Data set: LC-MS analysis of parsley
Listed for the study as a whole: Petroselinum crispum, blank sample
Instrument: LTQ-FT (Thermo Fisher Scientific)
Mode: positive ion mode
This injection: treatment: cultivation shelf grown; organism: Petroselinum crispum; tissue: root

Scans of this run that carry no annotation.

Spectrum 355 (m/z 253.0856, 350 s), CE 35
235.0017:100 150.9315:56 211.9783:21 225.2368:19 207.1781:17 197.1259:14 217.1418:14 238.0584:11 127.0243:10 232.2118:9 179.2032:8 192.9908:7 109.0474:6 177.0492:6 175.0418:5 244.1133:4

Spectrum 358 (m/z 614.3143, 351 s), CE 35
595.7584:100 601.0017:40 576.8358:33 569.8266:33 573.9511:28 597.2270:27 452.9653:26 470.4833:25 552.8047:25 587.1539:19 596.5319:15 485.0906:14 566.1810:14 578.0338:14 572.4562:14

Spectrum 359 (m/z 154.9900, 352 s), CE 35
113.8804:100

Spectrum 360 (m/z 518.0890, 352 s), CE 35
458.9985:100 296.2889:83 471.9451:78 500.2842:67 349.1824:53 477.1512:47 509.4692:45 500.8903:43 490.7825:39 485.9804:36 443.8657:29

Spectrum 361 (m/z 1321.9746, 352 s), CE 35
1190.1832:100 1090.0889:70 990.1016:39 978.1046:32 1078.1755:23 878.1781:16 866.1670:8 1191.1355:8 765.9304:7 858.2599:5 958.0364:4

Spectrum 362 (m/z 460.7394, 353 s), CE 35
419.1937:100 442.0749:19 443.0602:13 414.2049:10 421.7373:9 416.4781:9 224.9420:6 370.1643:5 415.2840:5 185.1297:4

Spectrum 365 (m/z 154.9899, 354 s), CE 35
113.8749:100

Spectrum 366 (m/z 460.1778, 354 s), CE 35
419.1822:100 219.2368:12 438.8496:10 445.3077:8 439.9432:8 360.0577:7 443.4888:7 452.3386:6 441.4821:6 331.0783:6 321.3534:5 229.0673:5 388.1548:5 398.9811:5 225.0553:5 377.9734:4

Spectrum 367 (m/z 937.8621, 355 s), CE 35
642.1603:100 928.1543:74 811.5095:21 911.1568:21 417.3013:16 430.7631:15 920.6553:15 892.7275:14 919.9373:11

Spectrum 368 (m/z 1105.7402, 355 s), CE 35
1091.0887:100 1082.5073:81 1047.8706:35 991.4666:28 1080.8237:23

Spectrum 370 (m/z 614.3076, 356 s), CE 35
604.6950:100 606.3179:96 567.9083:53 588.6906:38 539.1717:37 577.9925:29 596.3179:28 437.2442:21 484.9525:17 568.9455:15 572.0726:13 549.9924:11 534.2476:10 573.8993:10 419.0954:9

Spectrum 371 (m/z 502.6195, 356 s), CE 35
281.1152:100 461.2475:97 485.3754:96 479.8163:75 422.7573:62 481.4149:47 488.3328:45 405.1648:41 484.3041:25 457.0255:20 477.7628:19 388.8723:13 455.4409:11 341.1371:11 395.3248:9 212.9849:8

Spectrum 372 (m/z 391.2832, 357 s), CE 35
148.9708:100 150.0174:66 371.3483:31 280.1119:27 279.1698:26 373.7686:14 386.2510:12 168.0580:11 351.1100:10 260.9234:10 167.0636:9 289.9973:6 318.3627:5 333.3968:5 345.8139:5

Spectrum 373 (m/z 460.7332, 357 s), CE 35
419.3030:100 442.1618:12 395.8745:5 443.4498:5

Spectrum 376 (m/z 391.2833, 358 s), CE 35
148.9538:100 150.0892:60 166.8488:26 351.0267:23 168.0552:23 346.1577:17 280.0720:14 364.2610:13 261.0291:12 374.3835:11 260.2695:11 262.2721:7 375.0988:6 278.9114:5 248.2496:4

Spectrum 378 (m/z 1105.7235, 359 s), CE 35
793.7770:100 1033.8041:67

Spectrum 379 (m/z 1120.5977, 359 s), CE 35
990.2070:100 1094.5873:86 1090.5984:65 789.9974:44 729.3914:32 1103.5255:19 547.2115:19

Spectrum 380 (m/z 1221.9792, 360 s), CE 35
1090.2064:100 990.0538:60 878.1742:31 890.2307:28 978.0768:28 778.1444:17 991.3276:9 1091.2749:7 766.0792:7 867.0824:7 969.8796:6

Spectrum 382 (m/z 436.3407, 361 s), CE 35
391.0321:100 417.9142:11 395.1164:5 391.9490:4

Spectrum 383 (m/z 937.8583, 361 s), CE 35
434.6614:100 896.8078:96 857.6032:80 912.1335:73 788.8884:60 311.2995:51 884.6417:32

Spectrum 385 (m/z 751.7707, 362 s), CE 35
738.4327:100 689.6465:90 582.2524:77 609.2740:61 705.8798:61 711.7170:58 706.6822:43 732.9102:24 734.0038:14

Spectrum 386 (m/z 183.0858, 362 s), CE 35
141.8822:100 165.0493:10 146.9544:5

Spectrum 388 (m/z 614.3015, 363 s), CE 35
550.1608:100 562.7436:89 596.7247:80 605.7849:59 576.6781:57 574.8842:55 604.2637:51 483.1237:40 379.7357:36 601.3585:32 552.5612:30 590.7509:30 521.0592:28 523.8387:27 551.4847:14

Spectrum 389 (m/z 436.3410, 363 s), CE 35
391.1914:100 394.9195:12 148.9906:5

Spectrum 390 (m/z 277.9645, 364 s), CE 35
235.2495:100 236.9353:39 260.0231:21 236.1941:18 231.1786:11 259.0791:10 232.1034:7 254.8267:7

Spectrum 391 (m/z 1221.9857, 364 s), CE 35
1090.1528:100 990.2244:50 878.1215:24 890.0416:15 1091.1482:9 858.1509:8 978.0835:8 879.0321:6 777.9995:5 978.9581:5 766.1415:4

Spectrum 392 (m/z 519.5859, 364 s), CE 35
501.3823:100 472.9813:91 496.5306:79 463.0225:54 370.2614:43 499.0515:28 499.9587:27 265.2578:26 267.1255:24 275.1886:18 316.2231:17 423.7374:16 502.8452:16 504.4908:15 271.2141:12 459.9005:12 443.1367:12 494.9003:11

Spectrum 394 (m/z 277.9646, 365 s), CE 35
235.1602:100 237.0793:62 260.0807:22 259.0435:19 231.1959:18 248.9579:8 249.9785:7 266.1458:7 218.9582:5

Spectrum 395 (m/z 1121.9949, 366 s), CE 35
990.1443:100 890.1361:32 878.0811:30 778.0583:22 779.2866:11 879.2051:10 858.2693:8 891.3418:8 790.2988:8 678.0859:4 767.1322:4

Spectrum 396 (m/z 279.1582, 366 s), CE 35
167.0538:100 204.9218:75 149.1221:74 232.9192:62 261.1060:45 238.1116:36 214.9718:16 235.0773:13 201.1027:12 243.1599:12 223.2611:8 95.0805:6 197.0598:6 204.2474:5 259.0909:5 169.1414:5 182.9454:4

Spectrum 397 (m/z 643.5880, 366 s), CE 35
522.0542:100 486.0120:75 618.6957:74 613.0842:73 469.5057:55 625.5755:46 493.5351:29 483.6916:27 365.3773:24 584.3367:22 384.2406:21 599.7032:21 545.0070:16

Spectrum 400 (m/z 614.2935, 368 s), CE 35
604.7324:100 584.5020:45 555.2256:38 534.6866:31 549.2507:22 577.5715:20 594.7763:18 596.7840:17 268.2043:17 581.1903:16 595.8248:13 229.1342:10 572.9545:9 567.9605:6 512.0247:5 597.5445:5

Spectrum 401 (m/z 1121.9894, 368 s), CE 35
990.1573:100 890.1873:50 878.2203:18 879.0248:16 778.0864:13 991.2476:12 766.2024:8 899.1062:7 779.0334:6 678.5186:5 790.1108:5

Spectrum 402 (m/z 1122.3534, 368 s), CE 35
990.1473:100 890.0942:37 878.2003:33 991.2823:19 778.0638:16 891.1667:13 666.1273:9 879.1709:9 779.2638:7 790.2809:7

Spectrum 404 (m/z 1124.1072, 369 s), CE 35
992.1150:100 991.1423:81 990.0977:79 655.1259:63 778.9417:19 880.0742:11 891.1808:11

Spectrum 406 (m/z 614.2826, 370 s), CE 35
594.3413:100 456.6605:99 578.3156:97 560.8693:88 601.9006:78 478.7839:75 554.3359:73 572.7334:67 595.6038:64 568.0832:60 454.8696:54 565.6808:43 470.2430:39 573.4234:36 582.1850:27 580.4567:24 553.0262:18

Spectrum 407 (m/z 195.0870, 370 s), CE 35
137.9980:100 177.0614:24 167.1212:7 151.0586:6 154.0345:6 89.0177:5 162.9782:5 149.0732:4

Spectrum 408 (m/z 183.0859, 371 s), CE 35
141.8747:100 165.0384:9 146.9363:5

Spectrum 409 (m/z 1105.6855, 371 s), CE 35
980.8013:100 1087.6204:64 1044.5929:57

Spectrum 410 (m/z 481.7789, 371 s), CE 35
461.0405:100 434.1988:64 475.4028:62 435.0976:59 421.2556:59 369.0363:58 453.0403:48 239.0698:42 440.9748:34 395.0812:33 408.0012:30 464.4433:30 353.1155:29 256.8269:29 440.1891:26 470.1703:20 177.0512:20 457.2629:18

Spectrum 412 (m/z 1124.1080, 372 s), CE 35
990.7528:100 779.5804:61 1088.3309:61 759.4401:40 992.1213:32 679.6511:22 1102.0759:18 769.0021:17 1105.5735:16 780.3134:14 666.3808:12 879.3127:11 792.0380:10 320.0742:10 1086.0291:7 1070.7350:6

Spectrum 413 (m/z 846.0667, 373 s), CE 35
755.8592:100 699.8762:86 766.4564:69 798.7664:59 827.7230:59 800.7968:47 826.5701:29 678.1755:26

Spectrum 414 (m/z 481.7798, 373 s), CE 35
462.8921:100 461.3233:75 464.0953:56 423.2666:55 473.0580:47 472.3120:46 257.1207:34 367.0360:33 458.7256:29 369.2570:29 229.1854:27 450.9612:19 243.0541:17 435.4831:15 386.7029:15 421.4504:13 437.0551:13 238.8717:12

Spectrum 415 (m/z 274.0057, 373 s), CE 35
256.1779:100 233.0245:99 255.1822:30 246.0394:21 191.0058:12 184.1399:12 215.1408:11 250.7250:10 129.9838:9 217.9997:9 229.0824:9 144.9003:8 204.9180:8 231.2697:8 245.0882:7 227.9445:6 215.7567:6 149.1515:6

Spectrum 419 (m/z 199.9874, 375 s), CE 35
158.9079:100

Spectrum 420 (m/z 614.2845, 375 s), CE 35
595.6439:100 246.9622:64 564.0652:54 572.9143:47 567.7786:40 597.5469:28 272.8306:23 551.8706:22 566.2151:22 551.0460:20 521.3586:19 516.3128:18 472.9431:10 578.1635:10 560.8068:9 596.3251:8

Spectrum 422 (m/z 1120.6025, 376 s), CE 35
889.8989:100 1110.6107:46 679.3245:43 790.1981:41 1046.6086:23

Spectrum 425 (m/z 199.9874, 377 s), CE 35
158.8634:100

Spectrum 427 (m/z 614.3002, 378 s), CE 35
604.7033:100 595.9791:65 591.0132:65 584.5529:64 540.7008:54 587.4744:50 340.0050:37 572.9690:36 535.3154:32 555.4750:24 594.1456:19 356.3859:17 596.6965:15 602.5234:13

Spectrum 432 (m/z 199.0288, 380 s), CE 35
158.0094:100 83.0051:28 96.9859:24 111.1422:16 93.0488:13 106.9788:11 81.0812:11 68.9736:11 121.0765:11 100.0092:9 128.0152:9 114.1258:7 78.9675:7 181.0850:7 125.0897:6 163.1790:5 66.9218:5 156.1860:5

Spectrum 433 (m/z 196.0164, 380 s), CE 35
154.8780:100 137.9822:70 178.1144:10 139.0241:9 176.9616:5

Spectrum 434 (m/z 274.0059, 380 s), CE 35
233.0287:100 256.0706:86 255.1669:43 228.2395:28 129.8604:20 246.1948:20 217.2239:19 230.1200:16 245.1763:12 251.0583:11 147.1083:8 121.8724:6 171.1047:6 257.1690:6 180.8788:6 238.1954:6 159.9987:5 251.9984:5

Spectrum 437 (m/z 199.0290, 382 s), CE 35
157.9188:100 82.9297:23 97.0014:21 111.0850:14 107.0990:12 81.0280:11 68.9727:11 94.9308:11 121.0729:10 93.0647:10 128.0354:9 181.1332:8 114.0771:8 100.0278:6 78.9141:6 72.0433:5 86.0671:5 180.0930:4

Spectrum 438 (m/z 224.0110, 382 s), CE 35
182.8931:100 206.0368:20 207.1582:18 208.0430:16 200.8878:10 205.0632:10 178.2137:7 151.9667:6 165.1329:6 195.0131:5 195.9146:4 153.0821:4 192.9378:4

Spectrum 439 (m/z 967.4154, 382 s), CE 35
940.1508:100 453.0833:83 921.2813:80 909.6577:42

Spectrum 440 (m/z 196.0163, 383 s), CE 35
154.9296:100 138.0639:63 139.0107:16 152.0867:6 178.1249:5 172.9208:5

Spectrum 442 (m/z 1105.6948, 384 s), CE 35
966.7252:100 1086.6688:32

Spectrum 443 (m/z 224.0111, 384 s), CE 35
182.8840:100 207.1296:37 208.0628:14 178.1282:10 206.1365:10 205.1418:9 200.8180:7 165.0527:7 153.0559:6 196.0673:6 141.0232:5 179.9377:4 163.0576:4 209.8826:4

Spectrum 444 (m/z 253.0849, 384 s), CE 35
235.1157:100 151.0645:43 225.1365:33 207.1280:26 211.9749:25 127.0156:20 197.1484:13 176.9451:12 210.8549:10 236.1408:10 238.0803:8 192.9288:7 179.0756:7 128.9929:6 98.9365:6 216.7912:6 174.8652:5 224.1768:5

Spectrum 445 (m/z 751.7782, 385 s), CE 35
734.2664:100 716.7348:58 739.1865:50 717.8316:50 744.6538:48 608.8282:38 733.3348:36 710.6999:25 453.9583:25 707.7191:20 713.9044:17 690.8085:13

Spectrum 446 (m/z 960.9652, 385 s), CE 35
925.2005:100 934.4029:93 894.4539:72 826.4738:37

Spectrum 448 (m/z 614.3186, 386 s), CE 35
533.3820:100 582.8594:89 593.4677:83 595.8699:41 484.9823:34 527.0536:26 577.8329:25 598.4362:23 441.4113:18 590.8139:18 527.7496:17 597.0024:16 357.3187:13 572.9516:10

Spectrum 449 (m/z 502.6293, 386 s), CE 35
460.8022:100 485.6767:53 484.9406:43 433.0505:42 396.0844:41 443.0801:39 428.1471:39 457.7197:27 472.7171:26 365.3955:25 479.8278:24 458.7524:18 430.2914:14 493.8701:10 394.3459:8

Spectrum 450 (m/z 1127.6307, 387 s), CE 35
1111.0881:100

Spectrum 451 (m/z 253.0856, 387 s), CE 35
235.0947:100 151.0967:51 211.8992:30 207.0362:27 225.2236:21 193.0989:20 127.1131:13 197.1888:12 217.2169:12 238.1882:8 171.1098:8 209.1015:8 232.1083:8 165.0040:7 174.8948:7 232.8713:6 195.1392:6 210.9140:6

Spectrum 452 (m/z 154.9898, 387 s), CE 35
113.9595:100

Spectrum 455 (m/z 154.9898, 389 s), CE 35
113.8711:100

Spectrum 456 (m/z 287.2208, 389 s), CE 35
203.0098:100 269.2017:88 225.0942:56 246.0825:52 268.2437:37 201.1141:30 259.2670:29 124.8801:25 215.0554:19 202.1085:18 189.1108:17 161.0313:16 243.9479:16 147.1630:12 241.0899:11 207.0350:11 251.0669:9 222.9034:9

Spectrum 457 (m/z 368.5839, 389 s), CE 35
327.2059:100 328.1287:19 350.0981:17 345.0576:11 323.0105:10 348.8579:8 322.3484:7 350.9686:7 280.3270:5 295.2073:4

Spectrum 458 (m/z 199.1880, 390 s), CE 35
157.8818:100 111.0276:10 181.0586:7

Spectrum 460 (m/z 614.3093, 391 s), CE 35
572.7501:100 568.7810:71 534.0370:66 533.0086:54 596.2849:45 590.0428:35 358.9856:31 578.0983:28 590.9213:20 597.2376:19

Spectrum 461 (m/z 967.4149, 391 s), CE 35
949.1248:100 921.8262:93 840.8085:68 923.4621:58 857.5314:51 939.4976:32 920.7004:28 908.9959:23 930.7745:16

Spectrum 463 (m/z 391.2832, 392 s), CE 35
149.0084:100 150.1058:78 166.9911:32 280.1235:27 373.9115:10 260.9716:10 259.8596:8 167.9800:6 279.3003:6 350.8687:5 360.9320:5 363.1123:5 233.9741:5

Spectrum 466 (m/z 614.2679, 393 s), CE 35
595.3398:100 586.7940:84 512.8995:49 584.3286:45 604.3978:45 573.0292:30 356.1071:30 601.3979:23 513.7037:22 332.7231:21 577.6492:21 535.0320:20 545.0681:19 597.9509:16 530.9594:16 552.3816:14 464.2668:13 586.0004:13
